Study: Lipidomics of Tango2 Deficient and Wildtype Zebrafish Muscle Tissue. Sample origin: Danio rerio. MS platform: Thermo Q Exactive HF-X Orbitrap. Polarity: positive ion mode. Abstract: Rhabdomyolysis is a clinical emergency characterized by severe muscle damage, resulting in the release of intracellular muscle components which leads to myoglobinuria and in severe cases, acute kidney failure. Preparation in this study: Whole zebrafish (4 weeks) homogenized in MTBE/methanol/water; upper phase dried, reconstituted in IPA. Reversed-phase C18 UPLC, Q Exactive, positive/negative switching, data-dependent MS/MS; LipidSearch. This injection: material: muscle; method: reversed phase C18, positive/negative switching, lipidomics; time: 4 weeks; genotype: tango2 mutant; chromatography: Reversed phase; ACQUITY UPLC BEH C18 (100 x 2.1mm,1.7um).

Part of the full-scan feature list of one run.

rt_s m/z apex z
617 1473.1595 2.3e7 1
617 531.5481 2.1e7 1
617 1451.1538 9.6e6 -
617 1562.1078 9.2e6 -
617 868.5849 8.3e6 -
617 1500.0944 7.0e6 -
617 577.4829 5.8e6 -
617 292.3000 4.1e6 -
617 1426.3913 3.4e6 -
618 1466.1225 4.4e7 1
618 1499.1769 3.9e7 1
618 1525.1928 3.6e7 -
618 289.3231 1.4e7 -
618 1484.0649 1.4e7 1
618 512.5312 1.2e7 -
618 1458.0567 8.8e6 1
618 270.3064 7.1e6 -
618 666.5175 5.9e6 -
618 1578.0739 5.7e6 1
618 299.2580 5.6e6 -
618 259.3127 5.1e6 -
618 553.5298 4.6e6 -
618 822.5356 4.2e6 -
618 1614.0758 3.6e6 -
618 824.5430 3.6e6 -
619 704.5589 1.6e7 -
619 682.5405 1.6e7 1
619 665.5146 7.8e6 -
619 928.6431 5.9e6 1
619 1482.0562 5.8e6 -
621 962.6641 5.1e7 1
621 1550.1160 1.9e7 1
621 818.5691 1.8e7 1
621 1512.0944 1.8e7 1
621 1508.0668 1.8e7 1
621 716.5594 1.4e7 -
621 677.5509 1.1e7 1
621 658.5415 8.3e6 -
621 1476.1439 7.5e6 1
621 800.5605 7.5e6 -
621 749.6168 6.1e6 -
621 1598.1817 4.6e6 1
621 1132.3151 3.6e6 -
621 1574.4313 3.3e6 -
621 731.6087 3.0e6 -
622 1532.0681 5.2e7 1
622 1538.1131 2.1e7 1
622 1516.0633 2.0e7 1
622 635.5399 1.9e7 1
622 756.5907 1.7e7 1
622 1602.0694 1.4e7 1
622 812.5456 1.2e7 -
622 641.5146 1.1e7 1
622 788.5166 1.1e7 -
622 1464.1425 1.0e7 1
622 1586.1873 1.0e7 1
622 1524.0928 8.7e6 -
622 606.5096 7.3e6 -
622 623.3867 6.7e6 -
622 728.5598 6.3e6 -
622 1438.1332 5.3e6 1
622 1624.1933 3.8e6 1
623 609.5245 5.8e7 1
623 820.6221 5.7e7 1
623 776.5555 5.6e7 1
623 754.5384 4.7e7 1
623 613.5192 2.9e7 1
623 1540.1693 2.8e7 1
623 904.6429 2.2e7 1
623 1566.1706 1.8e7 -
623 1515.1606 1.4e7 -
623 1591.1872 1.0e7 -
623 589.4825 9.5e6 -
623 341.3052 8.3e6 -
623 1565.1830 7.9e6 -
623 1574.1872 7.8e6 -
623 313.2735 7.3e6 -
623 1612.1942 7.0e6 1
623 333.2425 6.9e6 -
623 1491.1624 5.8e6 -
623 1502.1566 4.6e6 1
623 571.4724 3.9e6 -
624 629.5506 5.0e7 1
624 1552.1717 3.5e7 1
624 1578.1840 2.4e7 1
624 615.4990 2.0e7 -
624 632.5251 1.5e7 -
624 1526.1578 1.3e7 1
624 826.6326 1.2e7 1
624 339.2894 1.0e7 -
624 1558.0758 8.8e6 1
624 882.5969 4.7e6 -
624 982.2759 2.7e6 -
626 1602.1871 6.1e7 1
626 1640.1999 4.0e7 1
626 1628.2013 3.6e7 1
626 1600.1299 2.9e7 1
626 742.5750 2.7e7 1
626 872.5592 1.3e7 1
626 1611.1694 5.3e6 -
626 889.5807 5.1e6 -
627 1618.1821 4.7e7 1
627 1694.2118 4.7e7 1
627 856.5836 4.3e7 1
627 1593.1704 3.1e7 -
627 1626.1562 1.4e7 1
627 603.4986 5.9e6 -
627 1682.2090 5.3e6 -
627 585.4879 5.0e6 -
627 620.5257 4.5e6 -
628 1644.1974 5.9e7 1
628 1656.1988 4.5e7 1
628 1632.1985 3.7e7 1
628 1652.2060 1.0e7 1
628 218.8375 9.3e6 -
628 1617.1788 6.9e6 -
628 540.5354 6.6e6 -
628 522.5255 4.5e6 -
628 930.6604 4.2e6 -
628 981.2805 3.8e6 -
628 325.2737 3.1e6 -
629 1576.1330 2.3e7 1
629 1598.1435 1.1e7 -
629 1585.1442 9.9e6 1
629 641.5510 8.9e6 1
629 866.6282 8.0e6 -
629 1561.1293 4.2e6 -
629 1203.3365 3.8e6 -
629 797.5102 3.7e6 -
629 431.1342 3.6e6 -
631 1594.1788 3.8e7 1
631 621.5252 2.7e7 1
631 385.2740 1.6e7 1
631 886.6342 1.4e7 1
631 1454.1051 1.3e7 -
631 1486.0676 1.2e7 -
631 1474.1084 1.2e7 -
631 364.2612 1.0e7 -
631 1484.0660 1.0e7 -
631 361.2739 9.3e6 -
631 378.2768 9.2e6 -
631 1525.0822 8.1e6 -
631 710.5613 7.7e6 -
631 569.5410 7.6e6 -
631 1564.1470 7.1e6 -
631 1488.0914 6.8e6 -
631 1477.1059 6.7e6 -
631 280.2999 5.9e6 -
631 387.2897 5.5e6 -
631 1502.1144 4.5e6 1
631 266.2844 3.8e6 -
632 754.5384 5.5e7 1
632 719.6073 4.5e7 1
632 613.5196 2.8e7 1
632 780.5909 1.5e7 1
632 583.5093 1.4e7 -
632 1480.1405 1.4e7 -
632 563.5034 1.2e7 1
632 922.6532 1.1e7 1
632 704.5253 1.1e7 1
632 591.5346 8.5e6 1
632 1517.1688 6.5e6 -
632 780.6347 6.2e6 -
632 910.7548 4.3e6 -
633 730.5392 4.4e7 1
633 589.5195 4.3e7 1
633 756.5531 2.4e7 -
633 552.5350 9.3e6 -
633 668.6191 7.4e6 -
633 1490.1557 7.2e6 -
633 813.5469 5.7e6 -
633 362.3266 3.7e6 -
633 844.5811 3.5e6 -
634 680.4803 4.0e7 1
634 327.0781 3.9e7 1
634 721.5074 3.1e7 -
634 383.1400 2.7e7 -
634 723.5097 1.8e7 -
634 685.4363 1.5e7 -
634 788.5454 1.4e7 1
634 766.5774 1.2e7 -
634 1566.1834 1.2e7 -
634 251.0469 1.1e7 -
634 1622.2113 8.1e6 -
634 701.4106 7.7e6 -
634 665.5993 7.1e6 1
634 1662.2124 5.8e6 -
634 667.6130 5.7e6 -
634 547.4725 5.1e6 -
634 701.6195 4.9e6 -
634 1205.3359 4.1e6 -
636 846.6378 6.0e7 1
636 824.6108 5.3e7 -
636 1504.1744 2.3e7 1
636 798.5640 1.9e7 1
636 763.6324 1.8e7 1
636 839.5627 1.3e7 1
636 429.3730 1.2e7 -
636 657.5459 1.1e7 -
636 427.8174 1.1e7 -
636 414.8095 9.7e6 -
636 658.5435 8.0e6 -
636 631.5297 7.7e6 -
636 696.5776 6.3e6 -
636 850.5594 5.3e6 1
636 665.5500 5.1e6 -
636 778.5738 4.5e6 -
636 655.5589 4.2e6 -
636 368.4253 3.8e6 -
637 1588.1963 5.6e7 1
637 1614.2079 5.5e7 1
637 776.6169 5.1e7 1
637 706.5740 5.0e7 1
637 677.5505 3.6e7 1
637 1506.1561 2.7e7 1
637 1532.1673 2.5e7 1
637 755.6053 2.2e7 1
637 1562.1810 1.9e7 1
637 1558.1831 1.7e7 1
637 731.6072 1.5e7 -
637 1478.1571 1.4e7 1
637 1481.1400 1.3e7 -
637 809.6244 9.0e6 -
637 1543.1793 8.5e6 -
637 753.5607 5.4e6 -
637 642.5176 4.1e6 -
638 782.6068 4.1e7 1
638 814.5359 2.3e7 1
638 1610.1131 1.0e7 -
638 1493.1448 9.6e6 -
638 354.2793 7.1e6 -
638 623.5387 6.0e6 -
638 1630.1005 5.6e6 -
639 522.3555 5.4e6 -
639 310.3105 4.6e6 -
641 1544.1684 4.2e7 1
641 1578.1506 3.1e7 1
641 218.8323 1.8e7 -
641 1556.1873 1.4e7 -
641 1602.1491 6.8e6 1
642 1596.1981 4.0e7 1
642 496.3402 1.1e7 -
642 1623.2144 6.7e6 -
642 226.1203 4.4e6 -
643 755.1853 3.4e6 -
644 218.8375 9.1e6 -
644 766.0454 4.0e6 -
646 1510.1192 2.5e7 1
646 1531.1890 1.6e7 -
646 502.4986 1.2e7 -
646 766.5945 9.5e6 1
646 504.3447 6.7e6 -
646 685.5411 5.9e6 -
646 392.2926 5.1e6 -
646 359.2580 4.4e6 -
647 264.2687 5.1e7 1
647 744.5904 4.0e7 1
647 738.5445 3.1e7 1
647 764.5591 2.7e7 1
647 1491.1875 2.3e7 1
647 1466.1565 1.4e7 1
647 798.5394 1.3e7 1
647 538.5203 8.3e6 -
647 1541.1356 5.8e6 -
648 706.5746 5.9e7 1
648 772.5845 5.1e7 1
648 782.6073 5.0e7 1
648 780.5538 3.3e7 1
648 838.5613 3.3e7 1
648 836.5459 3.2e7 1
648 1518.1917 2.1e7 -
648 783.6437 2.1e7 1
648 639.5348 1.6e7 1
648 1536.1322 1.4e7 1
648 337.2738 1.1e7 1
648 730.5751 1.0e7 -
648 1517.2031 9.3e6 -
648 387.2900 8.1e6 -
648 726.5869 6.1e6 -
648 333.2789 5.8e6 -
648 753.6125 5.1e6 -
648 865.5815 4.8e6 -
648 700.5286 4.6e6 -
648 364.2614 3.8e6 -
649 758.6072 5.8e7 1
649 1598.2143 5.3e7 1
649 747.5723 1.8e7 -
649 613.4800 1.4e7 -
649 806.6080 1.4e7 1
649 792.5942 1.1e7 1
649 607.3911 8.7e6 -
649 1620.1983 7.0e6 1
649 822.5974 6.8e6 -
649 874.6321 6.6e6 -
649 789.5462 4.4e6 -
649 525.4678 3.4e6 -
649 756.5910 3.0e6 -
649 1427.3925 2.9e6 -
651 313.2738 6.0e7 1
651 663.4543 5.1e7 1
651 842.6281 4.3e7 1
651 639.4968 2.6e7 1
651 261.2215 1.9e7 1
651 824.5571 1.6e7 1
651 606.5530 1.2e7 1
651 1634.2159 9.1e6 1
651 655.4702 7.1e6 -
651 615.5357 6.9e6 -
651 243.2108 4.7e6 -
651 703.5747 4.2e6 -
651 864.5757 4.2e6 -
651 317.2478 3.3e6 -
652 964.6794 5.3e7 1
652 1555.1553 3.9e7 -
652 218.8336 1.2e7 -
652 561.4879 5.5e6 -
652 524.3716 3.8e6 -
652 982.2784 2.9e6 -
653 846.6386 3.3e7 1
653 1606.2189 2.5e7 1
653 1530.1485 2.4e7 1
653 1504.1322 2.0e7 1
653 1562.1185 1.5e7 -
653 726.5430 1.4e7 1
653 551.5039 1.1e7 1
653 1564.1231 9.2e6 -
653 1649.2305 4.6e6 -
653 495.2665 4.0e6 -
653 1502.1080 3.9e6 1
653 310.3106 3.8e6 -
653 570.5479 3.2e6 -
654 1486.0866 5.7e7 1
654 1536.1012 4.7e7 1
654 1496.1703 4.1e7 1
654 605.5453 3.5e7 -
654 1516.1314 2.3e7 1
654 1436.0719 1.8e7 1
654 790.5374 1.5e7 1
654 1580.1984 1.4e7 -
654 341.3051 9.4e6 -
654 816.6381 8.7e6 -
654 692.5218 8.3e6 1
654 1478.1195 7.5e6 1
654 330.2791 5.2e6 -
654 608.3958 4.4e6 -
654 629.5152 3.4e6 -
654 1632.2295 3.4e6 -
654 1058.2956 3.3e6 -
654 1511.0874 3.3e6 -
656 1508.1676 4.7e7 1
656 1462.0879 3.9e7 1
656 1542.1503 3.5e7 1
656 1492.1347 3.2e7 1
656 1568.2028 3.0e7 1
656 1582.2083 1.4e7 -
656 1466.1180 1.3e7 1
656 766.5372 1.2e7 1
656 308.2949 1.1e7 -
656 1482.1528 8.5e6 1
656 1641.2424 5.6e6 -
656 740.5197 4.9e6 -
657 658.5409 4.7e7 1
657 1518.1489 4.5e7 1
657 641.5149 3.4e7 1
657 667.5309 1.9e7 1
657 848.6561 1.8e7 1
657 1636.2299 8.6e6 1
657 714.5430 8.4e6 -
657 1566.1600 6.8e6 -
657 788.5456 6.7e6 -
657 311.2369 6.3e6 -
657 623.5032 6.2e6 -
657 293.2263 4.1e6 -
657 649.5189 4.0e6 -
658 1610.2133 5.0e7 1
658 684.5572 3.1e7 1
658 803.6351 3.1e7 1
658 1764.2931 2.6e7 1
658 764.6409 1.5e7 1
658 757.6216 1.5e7 -
658 1584.1991 1.4e7 1
658 780.6115 9.6e6 1
658 1738.2745 6.6e6 1
658 510.3557 4.0e6 -
658 957.6802 3.9e6 -
659 558.5249 5.2e7 1
659 1586.2121 3.5e7 1
659 795.6412 1.9e7 -
659 537.5355 1.8e7 1
659 802.5773 1.4e7 1
659 282.2792 1.3e7 -
659 576.5361 9.6e6 -
659 858.5974 8.9e6 -
659 1544.1074 8.4e6 1
659 1751.2807 6.2e6 -
659 1624.2231 6.0e6 1
659 540.5141 5.6e6 -
659 284.2948 5.5e6 -
659 1648.2252 4.3e6 -
661 385.2739 5.4e7 1
